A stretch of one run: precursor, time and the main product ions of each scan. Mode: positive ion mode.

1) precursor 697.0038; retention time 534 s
Product m/z:
175.1346,233.1795,117.0956,99.0862,371.2476,133.0904,563.3704,389.2525,291.2262,380.2508
relative abundance:
100,85,75,40,34,32,28,27,26,26

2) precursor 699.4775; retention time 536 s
Product m/z:
699.4784,117.0956,696.4702,696.2181,695.9725,696.9655,233.1798,175.1373,429.2846,255.1610
relative abundance:
100,10,5,5,5,4,3,3,2,2

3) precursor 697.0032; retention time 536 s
Product m/z:
175.1371,117.0966,233.1778,186.1293,115.0797,447.2933,291.2227,331.2012,373.2453,693.4766
relative abundance:
100,69,56,32,27,25,23,21,21,21

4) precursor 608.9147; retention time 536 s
Product m/z:
87.0499,117.0976,203.1325,588.3941,184.8934
relative abundance:
100,24,23,15,15

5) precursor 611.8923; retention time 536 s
Product m/z:
611.8925,87.0493,588.8827,588.3918
relative abundance:
100,18,10,7

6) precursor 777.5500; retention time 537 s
Product m/z:
117.0963,175.1368,496.3321,157.1285,665.4484,409.2710,115.0793,505.3378,621.4235,491.3224
relative abundance:
100,96,94,92,78,70,68,67,67,59

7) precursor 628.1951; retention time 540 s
Product m/z:
355.0739,223.0677,299.0657,285.0139,356.0730,359.0305,225.0480,371.1056,357.0722,300.0657
relative abundance:
100,63,56,44,34,31,26,24,20,17

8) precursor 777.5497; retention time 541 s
Product m/z:
117.0964,175.1376,431.2874,409.2726,433.2793,233.1793,489.3251,389.2556,157.1253,607.3981
relative abundance:
100,87,57,50,47,47,45,42,39,37

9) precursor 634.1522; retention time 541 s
Product m/z:
634.1483,356.0738,357.0694,223.0663,358.0710,287.0087,227.0441,224.0698,301.0614,225.0644
relative abundance:
100,28,28,23,20,16,16,16,14,12

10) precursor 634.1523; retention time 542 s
Product m/z:
634.1522,357.0690,358.0713,225.0627,287.0120,301.0678,299.0659,87.0497,302.0622,356.0759
relative abundance:
100,49,37,24,23,22,21,20,19,16

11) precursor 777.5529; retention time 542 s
Product m/z:
117.0965,175.1353,460.2987,447.2975,467.3098,157.1267,233.1793,431.2856,186.1293,433.2792
relative abundance:
100,89,66,65,55,53,50,49,48,48

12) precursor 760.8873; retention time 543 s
Product m/z:
117.0959,233.1792,467.3106,505.3361,409.2689,496.3340,438.2928,175.1376,621.4195,525.3549
relative abundance:
100,99,89,85,85,80,77,76,71,69

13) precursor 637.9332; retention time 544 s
Product m/z:
635.1482,87.0500,636.1470,617.9084,175.1391,117.0960,467.3100,634.1556,621.4161,203.1322
relative abundance:
100,95,54,20,19,18,16,16,15,14

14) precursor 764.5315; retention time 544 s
Product m/z:
764.5277,438.2921,117.0971,467.3097,496.3347,380.2499,389.2581,737.5085,175.1387,505.3382
relative abundance:
100,24,22,20,20,19,18,17,17,17

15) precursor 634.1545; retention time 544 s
Product m/z:
634.1519,357.0679,87.0500,358.0750,356.0731,225.0641,117.0959,301.0634,300.0658,223.0664
relative abundance:
100,45,40,34,30,29,23,20,20,18

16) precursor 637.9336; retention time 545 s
Product m/z:
87.0495,635.1487,637.9344,617.4119,636.1546,117.0970,203.1317,563.3770,496.3385,115.0801
relative abundance:
100,77,46,33,28,24,16,15,14,14

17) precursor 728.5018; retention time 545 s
Product m/z:
728.4996,117.0959,175.1373,233.1772,115.0810,118.1007,157.1259,429.2880,99.0860,447.2883
relative abundance:
100,11,5,4,3,3,3,2,2,2

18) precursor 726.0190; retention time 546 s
Product m/z:
175.1378,233.1775,117.0968,186.1302,87.0496,291.2247,313.2012,679.4715,99.0860,621.4191
relative abundance:
100,94,87,49,36,35,34,31,31,30

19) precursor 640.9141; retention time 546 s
Product m/z:
640.9142,637.9339,87.0510,637.6856,617.4144,638.1859,637.4286,117.0956,617.9036,99.0861
relative abundance:
100,23,15,11,10,9,8,6,6,5

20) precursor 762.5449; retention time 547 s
Product m/z:
117.0968,679.4620,438.2893,467.3116,505.3370,175.1369,447.2967,737.5029,233.1779,563.3759
relative abundance:
100,82,81,74,69,66,62,58,55,55

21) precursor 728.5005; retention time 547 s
Product m/z:
728.5001,117.0958,186.1300,175.1368,233.1794,81.0373,291.2198,313.1964,157.1095,215.1483
relative abundance:
100,9,5,4,3,2,2,2,2,2

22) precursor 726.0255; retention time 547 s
Product m/z:
117.0955,175.1375,233.1796,115.0809,291.2169,186.1302,313.2036,429.2831,157.1064,563.3721
relative abundance:
100,74,63,34,31,29,27,26,21,20

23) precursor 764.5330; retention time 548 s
Product m/z:
764.5284,467.3116,117.0970,505.3356,737.5040,447.2956,438.2891,409.2706,621.4226,496.3336
relative abundance:
100,24,23,18,18,18,16,16,15,15

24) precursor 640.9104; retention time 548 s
Product m/z:
640.9136,637.9335,637.6794,638.1849,637.4290,87.0500,617.4058,617.9153,117.0947,638.4349
relative abundance:
100,30,24,19,16,15,12,10,8,7

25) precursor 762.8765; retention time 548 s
Product m/z:
117.0959,737.5047,563.3809,438.2898,496.3354,467.3118,505.3369,679.4595,447.2943,175.1368
relative abundance:
100,77,73,73,70,68,64,64,63,62

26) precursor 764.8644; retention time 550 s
Product m/z:
764.8615,438.2897,467.3116,737.5028,496.3345,409.2705,117.0969,447.2945,525.3558,554.3706
relative abundance:
100,31,27,25,24,23,22,19,19,17

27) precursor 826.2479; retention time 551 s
Product m/z:
117.0970,175.1401,233.1792,157.1264,99.0846,438.2895,679.4634,409.2692,795.5449,388.2420
relative abundance:
100,85,65,64,51,47,45,44,41,40

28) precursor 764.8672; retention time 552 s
Product m/z:
764.8638,447.2975,438.2904,409.2692,467.3120,117.0969,737.5016,679.4602,496.3356,175.1374
relative abundance:
100,26,25,25,24,24,23,22,22,20

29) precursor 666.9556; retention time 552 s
Product m/z:
87.0499,117.0983,663.4457,663.9384,115.0794,203.1329,233.1810,646.9389,133.0924,175.1393
relative abundance:
100,46,44,20,20,20,20,19,18,17

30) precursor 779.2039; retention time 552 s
Product m/z:
779.2042,117.0956,431.2822,737.5010,460.3028,175.1377,489.3265,518.3527,233.1802,402.2630
relative abundance:
100,15,11,11,11,10,10,10,9,9

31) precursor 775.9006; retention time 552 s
Product m/z:
117.0966,175.1372,438.2944,233.1776,157.1272,99.0864,186.1282,489.3259,460.3008,547.3593
relative abundance:
100,84,84,69,68,59,59,56,56,51

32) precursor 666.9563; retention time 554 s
Product m/z:
87.0499,646.4402,117.0961,663.6928,203.1323,175.1377,663.4492,233.1813,341.1975,646.9241
relative abundance:
100,28,25,21,16,14,13,12,10,10

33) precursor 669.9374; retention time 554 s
Product m/z:
669.9350,87.0501,646.4282,233.1786,341.1967,467.3162,496.3356,424.7804,429.2898,117.0960
relative abundance:
100,22,9,4,4,4,4,3,3,3

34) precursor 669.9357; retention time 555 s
Product m/z:
669.9343,87.0505,646.4328,117.0963,203.1321,175.1436,646.9254,88.0534,496.3399,115.0810
relative abundance:
100,32,11,10,6,6,5,5,5,5

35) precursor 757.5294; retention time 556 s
Product m/z:
757.5228,117.0963,175.1382,447.2972,505.3384,389.2555,233.1768,563.3822,621.4181,467.3081
relative abundance:
100,50,34,33,28,26,25,25,22,21

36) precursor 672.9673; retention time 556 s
Product m/z:
669.9343,669.4327,670.4394,670.9337,646.4328,496.3322,646.9351,175.1355,157.1242,671.4561
relative abundance:
100,78,40,15,5,5,5,5,4,4

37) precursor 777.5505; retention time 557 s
Product m/z:
117.0966,175.1381,460.3069,447.2907,496.3349,467.3096,233.1760,547.3638,737.5005,389.2530
relative abundance:
100,73,70,63,62,61,59,56,54,53

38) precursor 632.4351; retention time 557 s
Product m/z:
632.4313,496.3347,117.0964,115.0798,157.1287,371.2443,380.2468,525.3469,621.4235,438.2964
relative abundance:
100,12,12,7,7,7,6,6,6,6

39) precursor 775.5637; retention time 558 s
Product m/z:
117.0961,175.1385,409.2705,447.2945,467.3080,431.2803,547.3751,438.2898,233.1779,402.2623
relative abundance:
100,81,70,68,65,60,57,55,54,51

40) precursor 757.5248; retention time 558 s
Product m/z:
757.5211,117.0956,447.2949,175.1372,505.3339,233.1789,467.3099,621.4186,563.3767,409.2709
relative abundance:
100,38,25,24,21,19,19,19,18,18

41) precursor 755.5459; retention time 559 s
Product m/z:
117.0964,175.1389,233.1783,447.2935,389.2531,621.4205,505.3358,438.2914,737.5009,525.3542
relative abundance:
100,97,69,54,45,44,42,40,40,38

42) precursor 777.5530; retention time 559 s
Product m/z:
175.1382,117.0956,233.1789,467.3110,115.0797,563.3767,489.3229,621.4179,431.2833,723.4928
relative abundance:
100,97,71,69,65,58,52,51,50,49

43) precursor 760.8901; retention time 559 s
Product m/z:
758.0226,757.5206,758.5227,175.1373,438.2881,467.3105,117.0970,496.3329,409.2687,447.2950
relative abundance:
100,97,64,36,35,35,34,33,29,29

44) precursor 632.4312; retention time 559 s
Product m/z:
632.4321,157.1283,438.2937,525.3513,87.0499,226.9537,449.2781,563.3716,525.8494,613.9121
relative abundance:
100,13,10,9,9,7,7,6,6,6

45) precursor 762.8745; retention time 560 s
Product m/z:
175.1375,117.0966,467.3123,447.2955,563.3777,496.3321,389.2529,438.2894,737.5011,505.3341
relative abundance:
100,97,90,87,81,79,79,77,75,70

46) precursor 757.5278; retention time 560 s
Product m/z:
757.5195,117.0960,175.1376,505.3352,447.2945,467.3114,389.2554,496.3341,679.4611,438.2927
relative abundance:
100,51,43,42,37,36,30,29,28,27

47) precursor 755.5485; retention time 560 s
Product m/z:
117.0957,447.2956,233.1796,438.2874,467.3150,175.1360,505.3349,621.4167,496.3351,563.3760
relative abundance:
100,65,64,63,57,55,54,52,50,49

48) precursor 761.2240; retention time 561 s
Product m/z:
758.0213,757.5193,438.2901,467.3115,758.5254,447.2937,409.2689,117.0965,525.3534,737.5023
relative abundance:
100,67,50,49,46,45,44,40,35,34

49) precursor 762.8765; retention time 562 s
Product m/z:
447.2937,438.2911,496.3334,467.3118,117.0964,175.1374,505.3358,563.3778,737.5042,679.4587
relative abundance:
100,97,91,91,89,76,73,73,72,72

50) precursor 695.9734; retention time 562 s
Product m/z:
87.0496,203.1317,175.1386,695.9651,554.3715,233.1794,675.4577,157.1278,117.0958,145.0889
relative abundance:
100,32,31,24,21,18,17,15,15,13

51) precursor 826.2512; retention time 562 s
Product m/z:
117.0962,175.1372,99.0854,157.1272,233.1784,108.0914,115.0814,504.3293,389.2540,679.4641
relative abundance:
100,96,58,51,41,40,40,38,37,35

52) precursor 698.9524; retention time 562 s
Product m/z:
698.9535,87.0497,696.4647,696.2183,695.9686,696.7237,675.4547,203.1321,417.2463,696.9705
relative abundance:
100,31,27,24,17,14,10,8,5,5

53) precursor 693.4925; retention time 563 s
Product m/z:
87.0500,117.0947,175.1371,203.1313,496.3354,675.4470,157.1248,525.3560,261.1743,621.4165
relative abundance:
100,26,23,22,22,22,20,15,15,15

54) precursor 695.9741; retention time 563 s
Product m/z:
87.0506,695.9683,203.1311,117.0962,675.9565,675.4592,175.1381,115.0809,447.2903,157.1275
relative abundance:
100,27,22,17,15,14,12,10,8,7

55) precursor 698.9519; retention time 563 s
Product m/z:
698.9550,696.4695,696.7229,696.2177,87.0504,695.9635,675.4540,203.1305,261.1739,696.9739
relative abundance:
100,21,18,18,17,10,9,6,6,5

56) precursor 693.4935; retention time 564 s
Product m/z:
87.0501,203.1339,233.1781,691.4651,157.1257,117.0966,175.1386,475.3027,690.4382,467.3104
relative abundance:
100,36,32,24,21,21,19,18,15,15

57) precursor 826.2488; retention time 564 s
Product m/z:
117.0967,175.1385,157.1277,115.0817,233.1777,438.2917,446.2877,99.0862,795.5497,563.3729
relative abundance:
100,76,49,38,37,36,32,30,30,28

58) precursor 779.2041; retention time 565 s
Product m/z:
779.2034,117.0960,737.5033,467.3130,175.1383,489.3228,525.3533,438.2911,460.3045,409.2710
relative abundance:
100,20,12,11,10,10,10,10,10,10

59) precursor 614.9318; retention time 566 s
Product m/z:
611.8964,157.1264,175.1388,594.4018,611.3899,612.4021,87.0509,594.9005
relative abundance:
100,54,51,46,41,40,38,33

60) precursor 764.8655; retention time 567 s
Product m/z:
764.8632,467.3114,496.3326,438.2919,409.2699,737.5019,525.3525,117.0961,505.3357,380.2484
relative abundance:
100,26,21,20,19,18,17,17,17,15

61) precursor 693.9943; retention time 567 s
Product m/z:
87.0489,691.4675,117.0956,447.2948,186.1298,674.4545,438.2903,175.1378,621.4183,683.4172
relative abundance:
100,55,41,35,35,33,32,29,29,26

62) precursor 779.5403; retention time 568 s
Product m/z:
779.5395,117.0961,467.3140,438.2910,175.1391,447.2979,431.2841,525.3534,460.3049,737.5057
relative abundance:
100,18,18,17,15,14,13,13,13,12

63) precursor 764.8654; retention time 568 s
Product m/z:
764.8640,467.3114,438.2910,496.3330,409.2700,447.2967,525.3533,737.5032,679.4605,380.2498
relative abundance:
100,24,22,21,19,19,16,16,16,15

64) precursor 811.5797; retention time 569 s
Product m/z:
117.0964,453.2977,175.1375,482.3180,157.1281,651.4271,467.3147,99.0854,186.1297,511.3344
relative abundance:
100,92,88,56,54,51,44,44,44,42

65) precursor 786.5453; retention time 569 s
Product m/z:
786.5414,117.0969,784.2109,783.8769,175.1387,783.5401,764.5247,764.8632,764.1909,784.5463
relative abundance:
100,15,14,14,13,13,13,12,11,7

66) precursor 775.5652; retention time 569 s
Product m/z:
117.0963,175.1374,447.2956,409.2687,460.3026,489.3271,438.2905,157.1263,737.5004,563.3781
relative abundance:
100,72,57,51,48,44,43,42,40,40

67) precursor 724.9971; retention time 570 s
Product m/z:
87.0503,721.7433,721.9882,117.0952,203.1312,722.2469,721.4832,99.0869,233.1809,722.4929
relative abundance:
100,46,22,18,16,16,15,14,13,12

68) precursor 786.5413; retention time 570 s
Product m/z:
786.5427,783.8758,764.5280,784.2073,764.1921,783.5425,764.8657,117.0966,175.1370,784.5478
relative abundance:
100,31,25,24,21,21,19,17,13,13

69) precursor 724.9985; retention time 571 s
Product m/z:
87.0505,721.7375,721.4857,203.1315,721.9822,722.2428,117.0975,175.1362,704.9706,704.4724
relative abundance:
100,24,21,21,20,20,14,13,12,9

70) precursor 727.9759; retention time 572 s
Product m/z:
727.9753,87.0503,704.4730,117.0952,233.1794,261.1730,704.9820,707.4625,175.1395,685.2150
relative abundance:
100,35,8,6,4,4,3,3,3,3

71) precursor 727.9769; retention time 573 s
Product m/z:
727.9774,87.0497,203.1338,704.4733,175.1375,117.0964,99.0874,261.1748,200.1254,591.3740
relative abundance:
100,30,6,6,5,5,4,4,3,3

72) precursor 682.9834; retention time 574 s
Product m/z:
679.4621,680.9693,680.4639,438.2919,175.1361,680.7175,467.3081,496.3355,431.2878,554.3754
relative abundance:
100,64,55,48,47,44,42,41,35,30

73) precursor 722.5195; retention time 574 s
Product m/z:
87.0502,203.1320,117.0966,175.1386,145.0912,233.1814,157.1252,341.1964,81.0377,720.4581
relative abundance:
100,42,30,23,20,16,16,14,12,12

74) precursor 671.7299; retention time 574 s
Product m/z:
669.4336,669.9344,505.3363,175.1399,87.0513,117.0979,133.0907,233.1829,410.2545,468.3099
relative abundance:
100,76,24,23,22,20,20,18,18,18

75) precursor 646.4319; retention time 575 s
Product m/z:
646.4298,157.1269,117.0967,555.3673,99.0879,447.2980,115.0805,197.1208,371.2449,564.3763
relative abundance:
100,9,7,7,7,6,5,5,5,4

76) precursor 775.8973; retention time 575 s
Product m/z:
117.0965,175.1371,233.1786,563.3810,447.2951,525.3537,489.3243,737.5057,438.2954,679.4573
relative abundance:
100,80,67,50,49,48,47,45,41,40

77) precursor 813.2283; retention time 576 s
Product m/z:
813.2270,117.0957,175.1373,233.1797,99.0859,511.3363,482.3153,467.3134,453.2950,447.2945
relative abundance:
100,21,16,11,10,9,9,8,8,8

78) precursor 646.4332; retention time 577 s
Product m/z:
646.4313,157.1262,87.0506,438.2887,623.4255,409.2637,117.0960,99.0866,623.9184,644.4503
relative abundance:
100,19,9,8,8,8,8,7,6,6

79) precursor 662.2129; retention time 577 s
Product m/z:
99.0829,117.0952,175.1395,548.3511,518.3427,380.7581,467.8163,621.4208,482.3177,380.2468
relative abundance:
100,100,89,84,71,69,63,62,60,59

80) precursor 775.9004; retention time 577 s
Product m/z:
117.0956,175.1372,409.2698,438.2948,489.3244,679.4653,737.4955,460.3033,505.3401,157.1279
relative abundance:
100,99,89,76,70,67,61,60,58,57

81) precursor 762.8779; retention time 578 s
Product m/z:
447.2954,117.0965,467.3122,505.3361,737.5051,679.4597,438.2900,563.3784,175.1380,496.3306
relative abundance:
100,97,83,82,81,79,78,77,77,74

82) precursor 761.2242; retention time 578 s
Product m/z:
467.3120,438.2909,409.2712,496.3322,447.2965,679.4609,737.5040,175.1381,117.0963,505.3348
relative abundance:
100,88,83,80,76,68,67,67,66,63

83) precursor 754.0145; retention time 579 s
Product m/z:
87.0501,117.0963,175.1375,447.2962,438.2897,621.4209,409.2687,505.3377,737.5037,563.3777
relative abundance:
100,79,69,58,53,47,47,45,44,39

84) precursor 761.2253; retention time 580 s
Product m/z:
467.3100,496.3329,117.0963,409.2703,447.2972,525.3530,737.5031,505.3365,438.2912,175.1384
relative abundance:
100,98,96,93,88,86,85,85,84,81

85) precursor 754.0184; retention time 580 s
Product m/z:
87.0496,117.0961,175.1381,233.1776,467.3136,505.3377,563.3776,438.2888,496.3340,447.2961
relative abundance:
100,91,67,48,45,45,42,40,39,38

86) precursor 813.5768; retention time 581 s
Product m/z:
117.0964,175.1375,511.3406,233.1794,598.4018,482.3167,540.3603,438.2922,115.0815,186.1264
relative abundance:
100,81,60,44,41,40,39,38,37,37

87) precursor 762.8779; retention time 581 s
Product m/z:
438.2911,447.2956,467.3108,737.5054,409.2702,117.0966,505.3366,496.3344,679.4606,621.4193
relative abundance:
100,89,85,81,80,80,79,75,75,70

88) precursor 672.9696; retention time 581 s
Product m/z:
669.9313,117.0968,669.4339,99.0846,670.4492,157.1269,87.0503,380.2477,467.3102,177.1184
relative abundance:
100,79,68,60,55,52,49,49,49,47

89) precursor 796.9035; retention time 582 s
Product m/z:
117.0962,175.1358,793.8840,793.5363,460.3048,99.0867,505.3410,233.1785,737.5036,431.2828
relative abundance:
100,77,66,66,65,65,59,58,53,52

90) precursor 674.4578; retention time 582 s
Product m/z:
674.4594,496.3364,99.0873,525.3491,117.0967,467.3137,157.1277,438.2910,233.1765,621.4141
relative abundance:
100,18,15,15,14,13,12,12,10,10

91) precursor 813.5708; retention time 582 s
Product m/z:
813.5639,117.0965,175.1374,482.3183,99.0860,467.3112,424.2752,511.3373,233.1795,419.2650
relative abundance:
100,29,23,15,15,14,13,13,13,12

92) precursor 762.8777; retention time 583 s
Product m/z:
117.0962,447.2955,438.2917,737.5046,175.1378,679.4607,467.3117,621.4211,496.3341,505.3364
relative abundance:
100,91,91,85,85,84,82,78,76,71

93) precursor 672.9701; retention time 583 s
Product m/z:
157.1273,175.1378,669.9352,115.0814,117.0975,669.4357,670.4431,554.3685,505.3353,438.7971
relative abundance:
100,85,82,80,62,60,54,48,45,44

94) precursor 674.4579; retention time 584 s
Product m/z:
674.4574,157.1279,117.0958,175.1383,554.3708,87.0509,409.2719,421.2433,583.4001,99.0853
relative abundance:
100,29,18,14,14,14,12,11,11,11

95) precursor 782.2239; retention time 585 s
Product m/z:
779.2052,779.5395,778.8735,779.8719,764.5291,117.0967,467.3107,447.2924,780.1993,175.1384
relative abundance:
100,82,79,29,17,17,16,16,15,15

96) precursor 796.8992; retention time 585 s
Product m/z:
117.0973,175.1384,460.3035,496.3354,115.0807,467.3169,793.4871,679.4570,233.1816,157.1282
relative abundance:
100,77,49,45,44,43,42,41,40,39

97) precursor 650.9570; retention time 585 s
Product m/z:
649.4348,583.3920,648.6896,647.4371,648.4354,438.2906,613.4185,649.1923,467.3117,447.2959
relative abundance:
100,90,90,86,85,84,68,59,58,55

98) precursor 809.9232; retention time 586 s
Product m/z:
117.0963,175.1373,482.3237,395.2532,233.1772,554.3733,467.3086,424.2739,447.2924,511.3397
relative abundance:
100,94,50,49,47,47,46,46,45,44

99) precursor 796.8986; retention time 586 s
Product m/z:
117.0967,175.1375,460.3029,157.1266,438.2917,233.1793,402.2615,99.0856,431.2868,467.3100
relative abundance:
100,74,44,42,40,37,34,34,32,30

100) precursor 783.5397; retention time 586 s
Product m/z:
783.5396,764.5293,467.3101,764.1962,779.8716,117.0958,87.0504,438.2919,496.3326,447.2924
relative abundance:
100,31,24,24,23,22,22,22,21,19

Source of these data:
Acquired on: impact
Preparation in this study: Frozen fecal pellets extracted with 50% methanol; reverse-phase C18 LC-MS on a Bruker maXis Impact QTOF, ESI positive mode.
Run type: pooled QC
Method: LC-MS C18 positive ESI, maXis Impact
Repository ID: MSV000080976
